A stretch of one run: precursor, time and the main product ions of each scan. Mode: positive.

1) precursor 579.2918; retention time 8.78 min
mz|RA
579.295|15
301.142|100

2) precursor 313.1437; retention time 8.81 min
mz|RA
313.148|59
296.228|7
296.190|5
295.225|6
281.242|3
277.226|3
271.171|4
257.247|12
239.242|5
212.139|6
212.123|8
205.087|30
170.124|5
149.130|4
149.022|100
135.116|3
121.031|4
95.082|3
91.055|72
65.041|3
59.064|4
57.075|3

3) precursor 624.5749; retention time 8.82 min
mz|RA
624.574|100
607.554|1
607.520|1
606.617|10
589.516|2
588.601|1
576.572|26
339.304|1
339.288|2
338.348|1
337.279|1
330.286|3
327.279|1
313.259|4
302.250|2
295.303|1
285.226|1
284.296|1
282.277|23
265.263|1
264.275|1
254.249|12

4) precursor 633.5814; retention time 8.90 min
mz|RA
631.630|3
615.627|41
603.627|10
369.393|4
368.391|3
283.282|14
282.278|18
265.272|83
264.269|100
253.271|8
252.267|12

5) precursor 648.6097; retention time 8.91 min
mz|RA
648.605|100
630.614|48
613.572|12
612.611|3
592.390|2
531.489|2
442.297|9
441.290|3
410.394|4
392.389|7
348.176|3
347.177|3
291.110|2
282.280|3
280.266|3
264.269|12
262.256|2
235.050|2
189.164|2
163.149|2
149.130|3

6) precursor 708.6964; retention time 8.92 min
mz|RA
708.694|100
706.437|1
691.592|1
673.608|1
650.642|1
632.632|5
603.533|8
575.503|24
549.488|2
547.477|1
521.459|1
463.376|1
437.365|4
435.347|20
411.346|18
409.331|12
407.314|2
264.271|1
263.236|1
59.063|12

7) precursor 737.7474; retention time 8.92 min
mz|RA
737.749|100
735.381|1
720.596|1
720.515|3
650.646|9
632.635|22
614.636|1
614.613|1
579.525|1
576.524|1
576.488|1
575.487|1
465.390|1
439.364|1
438.368|1
437.361|1
264.269|3
88.113|24

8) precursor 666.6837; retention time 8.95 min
mz|RA
666.680|100
649.659|5
649.632|5
649.584|9
649.558|4
648.673|3
648.644|5
631.565|80
617.600|3
610.401|7
554.330|5
551.507|10
498.286|3
497.285|3
369.344|9
368.334|4
367.320|31
339.289|35
337.280|4
293.280|4
265.267|4
59.062|12

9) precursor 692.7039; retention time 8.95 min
mz|RA
692.699|100
675.599|2
675.488|3
674.657|2
674.628|2
672.614|2
657.589|6
657.562|2
634.641|3
633.169|2
578.532|2
577.515|66
419.244|2
415.277|2
414.270|39
413.265|26
369.348|2
339.287|2
302.142|9
301.140|12
59.063|8

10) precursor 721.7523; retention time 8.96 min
mz|RA
721.750|100
704.621|20
703.673|6
686.618|70
634.654|13
604.545|18
604.516|6
603.531|6
580.563|5
580.525|6
576.511|7
424.387|11
423.378|9
422.370|9
422.339|15
421.342|16
397.278|11
340.293|8
339.294|8
337.270|5
88.113|22
59.064|7

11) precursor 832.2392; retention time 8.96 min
mz|RA
832.241|100
815.672|2
815.215|1
773.510|1
649.516|1
601.527|2
577.124|2
575.501|2
521.459|1
503.107|4
429.088|4
415.037|3
400.983|1
355.071|25
341.018|3
295.104|1
281.051|9
267.001|2
221.084|5
207.033|1
184.073|2
147.064|1

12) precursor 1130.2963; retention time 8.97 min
mz|RA
1130.295|100
519.134|2
503.110|1
445.119|10
429.087|7
371.100|13
355.070|10
341.017|4
297.084|1
281.052|3
266.995|1
223.065|1
221.088|1

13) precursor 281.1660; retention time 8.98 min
mz|RA
281.166|21
207.091|14
206.089|7
205.082|3
151.028|100
150.026|79
149.023|54
123.032|3
122.032|4
121.028|4

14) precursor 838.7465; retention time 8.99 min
mz|RA
821.724|35
803.702|48
780.547|3
779.607|7
773.542|2
761.519|4
697.649|2
655.616|3
653.533|2
577.518|9
575.502|50
565.482|24
564.462|3
551.500|26
550.482|3
549.485|100
547.471|65
523.469|41
521.454|15
313.271|6
263.235|2
184.071|7

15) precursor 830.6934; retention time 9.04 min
mz|RA
813.657|8
812.722|12
689.633|3
602.523|3
601.518|8
599.502|100
577.515|3
576.495|3
574.494|18
573.488|48
571.472|9
559.433|2
557.414|2
549.482|2
548.460|2
547.465|3
533.426|4
184.073|28

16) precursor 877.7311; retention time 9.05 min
mz|RA
860.740|16
842.732|67
621.492|5
606.483|10
605.482|7
604.537|65
604.465|9
603.533|27
603.473|9
597.478|4
588.502|4
586.494|9
585.490|5
580.471|6
578.522|100
578.448|4
577.518|54
576.504|25
575.501|20
574.495|5
550.489|9
549.483|9

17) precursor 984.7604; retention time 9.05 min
mz|RA
967.749|100
949.770|57
931.803|8
931.763|21
810.597|10
711.489|9
693.536|9
685.542|11
685.490|8
667.527|25
663.503|12
639.486|16
637.472|8
629.541|10
625.516|15
623.503|33
603.528|25
577.521|19
446.376|11
445.364|12
430.373|8
429.371|18

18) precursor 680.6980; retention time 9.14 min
mz|RA
680.696|6
663.454|100
607.391|31
551.327|22
495.265|20
439.203|5

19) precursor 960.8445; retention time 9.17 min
mz|RA
943.738|100
925.752|62
907.767|10
687.502|27
663.499|14
661.493|13
649.516|7
647.502|7
643.528|18
641.511|7
639.499|26
637.485|5
631.567|10
625.514|6
623.505|15
615.496|18
603.531|9
601.516|26
599.503|59
597.482|6
577.521|6
88.114|18

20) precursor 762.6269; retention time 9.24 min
mz|RA
760.213|2
745.631|19
702.602|3
680.619|48
601.520|41
579.523|3
575.502|6
573.487|96
547.473|7
545.458|5
521.454|2
519.440|7
517.423|2
493.424|2
491.408|100
465.393|88
463.376|38
311.260|2
263.236|5
184.073|9

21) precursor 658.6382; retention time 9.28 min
mz|RA
658.645|65
641.529|2
640.630|100
369.352|2
360.352|16
313.276|9

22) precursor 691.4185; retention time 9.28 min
mz|RA
691.419|30
576.509|8
413.267|100
301.143|31

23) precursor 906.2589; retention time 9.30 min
mz|RA
906.259|100
889.746|5
888.756|2
871.736|14
870.745|2
855.743|3
633.502|11
632.496|6
615.494|5
607.485|6
606.481|5
605.474|5
603.531|2
589.479|5
579.525|6
578.520|6
577.515|10
429.089|23
355.070|16
341.019|6
281.051|5
221.084|4

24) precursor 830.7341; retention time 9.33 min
mz|RA
830.729|100
828.082|1
813.715|1
813.646|3
812.732|1
795.648|3
771.488|1
647.501|1
603.525|1
601.516|3
599.503|1
592.521|1
575.502|4
574.490|3
573.484|2
557.416|1
549.483|1
531.400|1
502.497|11
280.266|1
264.268|15
184.074|2

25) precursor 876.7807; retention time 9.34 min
mz|RA
876.785|100
859.740|10
858.757|9
841.725|4
617.508|1
605.512|5
604.534|3
603.524|40
602.517|6
601.514|2
591.498|4
589.516|2
579.496|7
578.520|4
577.515|48
576.501|7
575.501|12
563.500|3

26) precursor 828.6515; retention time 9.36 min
mz|RA
826.026|5
811.639|100
810.749|14
783.620|13
769.480|28
729.556|4
645.477|12
603.530|17
601.513|21
577.516|5
575.504|65
573.491|19
573.465|5
572.474|5
557.414|8
555.410|13
555.386|8
533.421|10
531.401|21
529.384|21
219.137|4
177.126|4

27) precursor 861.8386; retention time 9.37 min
mz|RA
861.832|100
845.718|32
844.707|33
827.701|8
760.595|7
756.721|13
604.534|7
602.520|7
591.496|31
589.477|45
588.469|11
587.473|6
578.522|10
577.511|7
576.511|9
575.503|19
563.468|10
552.512|6
551.504|8
550.489|54
549.486|55
88.113|9

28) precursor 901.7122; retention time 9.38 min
mz|RA
884.753|100
883.769|58
866.735|13
629.545|4
628.518|12
627.516|6
619.526|8
618.513|3
617.516|3
616.502|7
604.529|25
603.531|35
602.513|62
601.515|71
590.519|7
588.505|6
578.518|6
577.519|4
576.502|5
575.499|14
309.219|3
102.128|13

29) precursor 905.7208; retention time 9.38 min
mz|RA
888.740|41
870.745|86
649.521|7
632.495|68
631.494|29
623.500|8
614.494|8
608.496|11
606.552|7
606.482|70
605.534|6
605.478|33
604.539|31
603.534|19
588.501|11
578.521|100
577.520|68
576.507|17
575.504|10
429.090|21
355.071|15
59.063|18

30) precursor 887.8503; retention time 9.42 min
mz|RA
887.847|11
871.735|44
870.723|31
853.725|6
852.711|7
617.514|7
615.496|34
614.483|13
613.482|5
601.516|6
591.498|17
590.483|4
589.481|24
578.520|22
577.516|23
576.506|100
575.502|71
573.487|4
572.471|6
571.470|5
313.272|5
277.217|5

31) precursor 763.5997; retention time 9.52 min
mz|RA
745.725|100
616.176|40
578.525|59
577.522|18
576.508|96
575.504|83
552.502|21
550.495|29
549.483|14
547.469|19
519.440|17
493.427|38
492.401|12
491.408|49
490.396|58
489.392|34
467.408|25
466.394|21
465.390|36
463.378|14
250.255|13
184.072|37

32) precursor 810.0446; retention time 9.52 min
mz|RA
792.681|3
579.525|17
578.521|100
577.516|35
550.489|7
549.484|3
536.437|3
184.073|15

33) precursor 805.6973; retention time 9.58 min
mz|RA
805.697|100
788.641|2
787.759|48
622.503|2
604.524|2
603.529|1
578.522|9
577.515|5
575.499|3
532.404|2
531.398|1
519.438|2
506.389|2
505.503|2
505.388|1
504.509|4
503.505|2
266.276|3
265.273|5
264.266|4
184.074|3
59.063|4

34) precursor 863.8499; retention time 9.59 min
mz|RA
863.849|100
847.705|3
846.719|4
776.744|7
758.737|21
604.530|3
603.521|3
591.496|7
590.488|3
589.489|1
578.520|2
577.520|4
576.505|2
575.502|3
573.484|3
552.505|14
551.502|11
549.487|2
502.498|2
313.273|1
264.269|2
88.114|17

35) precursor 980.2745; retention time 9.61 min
mz|RA
980.276|100
963.258|2
898.695|1
895.736|1
895.677|1
503.106|11
429.087|13
415.037|2
400.990|1
369.123|1
355.070|8
341.018|4
295.103|2
281.051|8
266.999|1
221.084|4
207.033|1
147.065|1
59.063|1

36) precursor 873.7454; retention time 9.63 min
mz|RA
856.740|7
855.745|4
786.601|3
619.536|3
617.514|100
603.534|3
602.525|2
601.522|3
600.505|4
599.502|4
593.512|5
591.500|72
589.485|7
579.529|7
578.523|5
577.518|59
576.509|20
575.503|18
574.486|3
573.486|4
279.231|6
261.221|2

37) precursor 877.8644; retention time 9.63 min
mz|RA
860.770|7
860.735|5
859.772|91
795.649|10
786.756|4
758.740|3
606.512|3
605.546|6
604.536|67
603.530|57
579.517|6
578.521|93
577.519|100
576.502|6
575.506|10
573.492|4
563.495|3
531.534|8
530.536|5
265.271|5
264.268|9
102.129|10

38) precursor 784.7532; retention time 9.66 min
mz|RA
784.754|100
782.086|1
530.526|3
528.511|3
520.506|1
502.495|18
500.477|1
308.296|1
280.260|1
264.269|27
262.253|3
186.079|1
185.079|1
184.073|16

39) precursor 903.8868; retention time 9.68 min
mz|RA
886.775|13
886.737|4
886.704|4
885.786|100
821.662|17
630.538|4
606.551|4
605.538|7
604.531|29
603.532|27
602.509|3
601.514|4
577.520|8
576.501|7
575.492|5
559.474|3
557.546|6
556.542|4
264.268|4
263.257|3
262.252|7
102.128|6

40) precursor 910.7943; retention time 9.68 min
mz|RA
893.719|59
875.706|7
637.476|11
625.516|7
623.501|48
613.479|5
603.527|6
601.515|16
599.500|100
597.490|7
589.481|6
582.563|10
579.522|5
578.525|7
577.514|10
575.500|63
573.491|8
549.486|15
313.275|9
264.269|5
262.252|7
88.113|15

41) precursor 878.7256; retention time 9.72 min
mz|RA
861.725|34
860.779|100
843.740|7
605.518|43
604.544|13
593.513|10
591.502|10
587.503|18
579.510|25
578.521|12
577.515|27
575.501|17
573.488|9
563.500|23
561.486|9
550.555|5
533.455|16
445.121|5
371.102|12
355.071|12
264.267|10
262.252|5

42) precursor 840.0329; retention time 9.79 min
mz|RA
823.681|93
623.506|3
580.530|27
579.525|30
578.522|14
577.518|12
575.501|100
573.486|18
569.458|18
567.441|36
552.505|3
549.487|83
547.469|3
543.439|17
541.427|6
495.441|11
313.275|5
311.255|4
257.191|22
239.178|4
229.192|4
215.180|5

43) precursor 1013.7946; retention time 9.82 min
mz|RA
996.776|28
978.774|2
740.523|5
668.530|8
667.532|3
625.532|3
624.505|100
623.504|54
313.273|3
88.113|19

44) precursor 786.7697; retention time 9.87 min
mz|RA
786.767|100
784.079|1
558.568|1
530.526|15
502.496|11
308.295|1
280.263|1
264.269|32
236.237|2
184.073|17

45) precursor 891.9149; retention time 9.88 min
mz|RA
875.708|30
874.742|37
623.502|20
621.488|16
619.526|28
619.473|19
618.516|30
603.525|13
601.516|25
593.508|18
592.496|13
591.498|16
580.534|23
579.526|40
578.519|82
577.514|100
576.506|25
575.500|26
573.485|13
549.486|27
547.468|60
88.113|16

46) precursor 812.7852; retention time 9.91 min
mz|RA
812.781|100
627.529|1
584.573|1
574.557|1
558.558|5
556.542|8
530.533|4
528.510|1
336.326|1
264.268|12
262.252|8
236.236|1
184.073|7

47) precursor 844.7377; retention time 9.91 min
mz|RA
844.732|57
842.042|7
827.705|70
809.698|15
601.513|14
599.498|51
575.495|29
575.050|5
574.489|4
573.482|100
571.468|33
549.486|30
547.467|73
545.453|28
337.272|7
319.262|3
311.257|10
263.235|32
261.220|5
245.225|4
237.220|7
219.210|3

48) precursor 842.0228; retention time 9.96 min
mz|RA
825.733|2
825.690|18
597.472|3
577.516|46
575.503|100
574.492|2
573.488|5
571.473|9
569.457|34
560.540|2
551.497|4
549.481|10
547.466|6
545.451|14
543.449|10
523.473|3
521.464|3
339.290|3
233.191|6
231.177|4
215.181|2
184.071|2

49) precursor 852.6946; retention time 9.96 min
mz|RA
852.703|100
849.719|2
849.669|2
834.821|1
834.693|1
599.489|1
596.592|1
596.560|1
595.449|1
594.447|1
579.505|1
578.512|1
577.526|1
577.492|1
573.487|1
570.562|1
524.499|1
524.464|1
523.470|1
262.250|1
250.253|1

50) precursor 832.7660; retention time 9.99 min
mz|RA
830.078|2
815.709|17
797.700|3
601.516|9
589.518|2
587.503|29
577.514|6
575.503|30
573.487|53
563.503|4
561.487|100
559.472|28
549.488|11
547.472|43
535.471|66
533.457|21
263.238|3

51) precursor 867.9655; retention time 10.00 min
mz|RA
851.708|34
623.503|27
603.533|11
601.510|12
599.501|4
597.478|4
595.473|37
579.527|3
578.527|3
577.516|15
575.502|14
573.485|5
571.464|6
569.455|8
549.485|11
547.470|8
523.470|100
313.270|4
311.240|9
293.226|3
285.242|3
257.190|4

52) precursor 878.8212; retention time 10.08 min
mz|RA
878.828|100
875.927|1
861.755|1
860.839|9
640.625|2
623.496|2
622.610|20
622.481|1
605.547|2
604.610|1
598.593|4
596.463|1
579.527|3
578.517|2
577.518|6
575.492|1
264.267|2
262.253|2
250.255|2
102.128|2

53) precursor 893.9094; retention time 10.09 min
mz|RA
877.724|31
876.756|3
623.501|27
621.487|37
620.527|3
611.593|6
603.534|6
597.482|6
595.471|6
580.527|9
579.529|12
578.520|14
577.511|9
575.501|22
573.487|9
551.499|16
549.484|100
313.270|5
311.239|9
293.225|4
264.269|5
88.113|7

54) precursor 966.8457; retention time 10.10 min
mz|RA
966.841|100
949.786|4
605.546|1
603.531|1
577.517|23
575.507|2
88.113|17

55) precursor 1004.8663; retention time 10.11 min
mz|RA
846.774|6
846.742|3
575.516|3
573.483|4
176.120|12
175.119|100
102.129|22
88.112|3

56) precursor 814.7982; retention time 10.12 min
mz|RA
814.801|100
586.612|1
586.589|1
576.569|1
558.558|12
530.535|2
364.380|1
336.327|2
264.269|12
236.237|2
185.079|1
184.074|5

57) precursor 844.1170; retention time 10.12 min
mz|RA
827.742|2
827.708|6
809.686|3
599.505|3
587.587|3
577.518|100
575.500|23
573.484|21
571.471|37
551.496|4
549.488|12
547.464|13
545.455|16
523.471|6
339.287|2
313.270|2
265.271|3
261.223|2
233.193|3

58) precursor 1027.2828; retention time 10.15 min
mz|RA
1027.293|100
877.715|9
503.119|6
446.117|10
445.118|33
430.094|23
429.096|7
429.076|12
373.088|20
372.104|22
371.111|8
371.096|29
357.071|8
356.080|6
356.066|14
355.069|49
341.024|5
297.083|12
281.059|6
266.996|7
207.030|5
184.072|19

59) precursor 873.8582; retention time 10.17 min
mz|RA
870.988|8
856.744|100
838.736|16
604.535|5
602.519|67
601.517|46
600.505|75
599.501|52
578.519|26
577.516|18
576.503|90
575.500|68
574.489|62
573.486|46
550.491|3
339.290|3
337.275|4
313.274|4
264.241|6
263.237|10
261.222|4
245.227|3

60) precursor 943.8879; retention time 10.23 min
mz|RA
940.839|4
264.269|2
89.116|10
88.113|100

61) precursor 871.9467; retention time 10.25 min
mz|RA
869.988|3
855.741|49
837.729|8
603.532|7
601.516|43
599.501|94
577.516|70
575.500|100
573.485|70
551.500|4
549.484|6
339.287|6
337.273|2
313.273|6
265.251|2
263.235|4
261.220|8
243.209|4

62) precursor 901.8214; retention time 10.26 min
mz|RA
898.914|4
884.768|100
866.755|14
630.544|8
629.536|10
628.529|41
627.524|40
626.519|17
606.541|16
605.539|19
604.529|57
603.524|55
602.516|69
601.509|57
600.504|27
599.501|7
580.526|14
579.523|19
578.514|34
577.509|36
576.503|27
575.499|10

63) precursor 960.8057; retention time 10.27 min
mz|RA
942.861|100
615.533|3
614.620|16
264.268|11

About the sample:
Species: Mus musculus
Run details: medium: high fat diet for 10 weeks; genotype: wild type; material: liver; method: QTOF positive mode
Data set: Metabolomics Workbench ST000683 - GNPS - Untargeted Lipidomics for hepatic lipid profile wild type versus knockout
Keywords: Metabolomics Workbench, ST000683, MS analysis
